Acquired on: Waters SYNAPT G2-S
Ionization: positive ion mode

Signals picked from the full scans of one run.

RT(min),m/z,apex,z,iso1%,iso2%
0.29,210.935,3.3e2,-,-,-
0.29,111.969,3.2e2,-,-,-
0.51,115.967,6.2e2,-,-,-
0.77,205.069,2.5e3,-,-,-
0.77,161.100,2.3e3,-,-,-
0.77,173.093,2.2e3,-,-,-
0.77,332.096,2.1e3,-,-,-
0.77,258.981,1.7e3,-,-,-
0.77,187.059,1.4e3,-,-,-
0.77,156.103,1.0e3,-,-,-
0.77,241.031,9.3e2,-,-,-
0.77,111.056,8.8e2,-,-,-
0.77,237.037,8.4e2,-,-,-
0.85,142.939,1.6e3,-,-,-
0.85,379.032,1.5e3,-,-,-
0.85,127.051,1.1e3,-,-,-
0.85,169.060,9.8e2,-,-,-
0.85,215.103,7.5e2,-,-,-
0.85,162.077,5.8e2,-,-,-
0.85,215.053,5.8e2,-,-,-
0.90,269.075,2.3e3,-,-,-
0.90,112.051,2.1e3,-,-,-
0.90,303.071,1.8e3,-,-,-
0.90,154.062,1.7e3,-,-,-
0.90,481.937,1.6e3,-,-,-
0.90,112.040,1.5e3,-,-,-
0.90,158.093,1.3e3,-,-,-
0.90,261.989,1.2e3,-,-,-
0.90,228.086,1.2e3,-,-,-
0.90,131.951,4.8e2,-,-,-
0.98,124.051,2.3e3,-,-,-
0.98,353.084,2.2e3,-,-,-
0.98,229.032,1.8e3,-,-,-
0.98,231.145,1.7e3,-,-,-
0.98,313.063,1.7e3,-,-,-
0.98,235.081,1.6e3,-,-,-
0.98,269.161,1.2e3,-,-,-
0.98,173.962,1.2e3,-,-,-
0.98,223.938,9.9e2,-,-,-
0.98,198.038,9.7e2,-,-,-
0.98,299.933,8.3e2,-,-,-
0.98,341.025,7.7e2,-,-,-
0.98,186.993,7.6e2,-,-,-
0.98,145.966,7.2e2,-,-,-
0.98,159.077,5.5e2,-,-,-
1.04,185.103,2.6e3,-,-,-
1.04,215.139,2.4e3,-,-,-
1.04,184.097,2.3e3,-,-,-
1.04,212.054,2.3e3,-,-,-
1.04,172.097,1.9e3,-,-,-
1.04,122.027,1.8e3,-,-,-
1.04,385.118,1.3e3,-,-,-
1.04,197.006,1.3e3,-,-,-
1.04,227.139,1.3e3,-,-,-
1.04,230.115,1.1e3,-,-,-
1.04,313.083,1.1e3,-,-,-
1.04,274.165,7.9e2,-,-,-
1.04,155.951,5.1e2,-,-,-
1.10,198.075,2.7e3,-,-,-
1.10,194.081,2.4e3,-,-,-
1.10,339.093,2.3e3,-,-,-
1.10,204.064,2.3e3,-,-,-
1.10,274.103,2.3e3,-,-,-
1.10,311.125,2.0e3,-,-,-
1.10,199.022,1.9e3,-,-,-
1.10,163.087,1.8e3,-,-,-
1.10,368.061,1.6e3,-,-,-
1.10,288.121,1.6e3,-,-,-
1.10,213.123,1.5e3,-,-,-
1.10,245.098,1.2e3,-,-,-
1.10,213.037,1.2e3,-,-,-
1.10,197.056,1.2e3,-,-,-
1.10,270.110,8.8e2,-,-,-
1.10,123.056,7.3e2,-,-,-
1.10,401.070,6.7e2,-,-,-
1.10,406.097,6.5e2,-,-,-
1.10,395.059,6.2e2,-,-,-
1.10,344.133,5.3e2,-,-,-
1.10,214.107,3.9e2,-,-,-
1.18,143.035,2.6e3,-,-,-
1.18,268.971,2.5e3,-,-,-
1.18,150.055,2.0e3,-,-,-
1.18,119.017,1.8e3,-,-,-
1.18,267.077,1.7e3,-,-,-
1.18,167.032,1.2e3,-,-,-
1.18,169.049,1.1e3,-,-,-
1.18,208.063,1.0e3,-,-,-
1.18,410.049,9.7e2,-,-,-
1.18,182.997,6.0e2,-,-,-
1.24,271.041,2.6e3,-,-,-
1.24,164.107,2.0e3,-,-,-
1.24,199.083,1.6e3,-,-,-
1.32,185.093,1.6e3,-,-,-
1.32,237.086,1.1e3,-,-,-
1.32,375.223,9.0e2,-,-,-
1.32,310.129,6.2e2,-,-,-
1.32,215.971,4.7e2,-,-,-
1.32,197.091,4.3e2,-,-,-
1.32,153.912,3.6e2,-,-,-
1.37,108.045,2.0e3,-,-,-
1.37,199.059,1.5e3,-,-,-
1.37,287.101,9.4e2,-,-,-
1.37,188.069,5.7e2,-,-,-
1.37,144.993,4.7e2,-,-,-
1.37,164.987,4.7e2,-,-,-
1.45,148.039,2.6e3,-,-,-
1.45,158.061,2.1e3,-,-,-
1.45,159.065,1.9e3,-,-,-
1.45,195.913,1.7e3,-,-,-
1.45,205.053,1.4e3,-,-,-
1.45,268.911,1.0e3,-,-,-
1.45,423.086,9.9e2,-,-,-
1.45,191.942,9.6e2,-,-,-
1.45,136.049,7.4e2,-,-,-
1.45,158.962,4.3e2,-,-,-
1.45,159.957,4.2e2,-,-,-
1.51,279.094,2.1e3,-,-,-
1.51,273.096,1.1e3,-,-,-
1.51,273.059,1.1e3,-,-,-
1.51,250.961,8.7e2,-,-,-
1.51,179.118,7.1e2,-,-,-
1.51,208.943,6.3e2,-,-,-
1.51,126.972,6.2e2,-,-,-
1.51,192.948,5.3e2,-,-,-
1.51,188.036,4.6e2,-,-,-
1.57,113.964,2.2e3,-,-,-
1.57,137.988,1.9e3,-,-,-
1.57,190.933,1.5e3,-,-,-
1.57,289.089,1.4e3,-,-,-
1.57,413.266,1.1e3,-,-,-
1.65,353.083,2.1e3,-,-,-
1.65,169.062,1.3e3,-,-,-
1.71,240.086,2.3e3,-,-,-
1.71,230.081,2.3e3,-,-,-
1.71,210.076,2.2e3,-,-,-
1.71,270.095,2.1e3,-,-,-
1.71,191.081,1.6e3,-,-,-
1.71,380.096,1.1e3,-,-,-
1.79,124.076,2.4e3,-,-,-
1.79,137.071,2.0e3,-,-,-
1.79,241.068,1.8e3,-,-,-
1.85,253.069,2.3e3,-,-,-
1.85,204.086,1.5e3,-,-,-
1.93,179.082,2.7e3,-,-,-
1.93,154.087,2.6e3,-,-,-
1.93,413.106,2.5e3,-,-,-
1.93,222.113,2.4e3,-,-,-
1.93,223.058,2.4e3,-,-,-
1.93,269.150,2.1e3,-,-,-
1.93,339.069,2.1e3,-,-,-
1.93,160.076,2.0e3,-,-,-
1.93,308.151,1.7e3,-,-,-
1.93,292.118,1.4e3,-,-,-
1.99,227.139,2.6e3,-,-,-
1.99,115.054,2.5e3,-,-,-
1.99,215.090,2.5e3,-,-,-
1.99,437.105,2.3e3,-,-,-
1.99,440.156,2.2e3,-,-,-
1.99,232.097,2.1e3,-,-,-
1.99,250.070,2.1e3,-,-,-
1.99,264.124,2.1e3,-,-,-
1.99,229.068,2.1e3,-,-,-
1.99,304.120,2.0e3,-,-,-
1.99,262.108,1.8e3,-,-,-
1.99,415.121,1.7e3,-,-,-
1.99,161.060,1.7e3,-,-,-
1.99,252.124,1.7e3,-,-,-
1.99,267.084,1.6e3,-,-,-
1.99,441.137,1.5e3,-,-,-
1.99,168.102,1.2e3,-,-,-
1.99,268.118,1.2e3,-,-,-
2.05,234.077,2.7e3,-,-,-
2.05,234.113,2.6e3,-,-,-
2.05,209.080,2.4e3,-,-,-
2.05,181.049,2.3e3,-,-,-
2.05,439.121,2.2e3,-,-,-
2.05,251.089,2.1e3,-,-,-
2.05,121.065,2.1e3,-,-,-
2.05,443.152,2.1e3,-,-,-
2.05,258.115,2.0e3,-,-,-
2.05,306.135,2.0e3,-,-,-
2.05,133.065,1.6e3,-,-,-
2.05,235.058,1.5e3,-,-,-
2.05,410.108,1.1e3,-,-,-
2.13,189.092,2.6e3,-,-,-
2.13,357.116,2.5e3,-,-,-
2.13,167.107,2.5e3,-,-,-
2.13,105.071,2.4e3,-,-,-
2.13,359.132,2.1e3,-,-,-
2.13,429.171,2.1e3,-,-,-
2.13,453.137,1.6e3,-,-,-
2.13,233.118,1.5e3,-,-,-
2.19,121.102,2.3e3,-,-,-
2.19,266.139,2.3e3,-,-,-
2.19,247.095,2.0e3,-,-,-
2.33,385.111,2.6e3,-,-,-
2.41,244.060,2.7e3,-,-,-
2.41,139.076,1.8e3,-,-,-
2.41,173.133,1.6e3,-,-,-
2.41,103.056,1.5e3,-,-,-
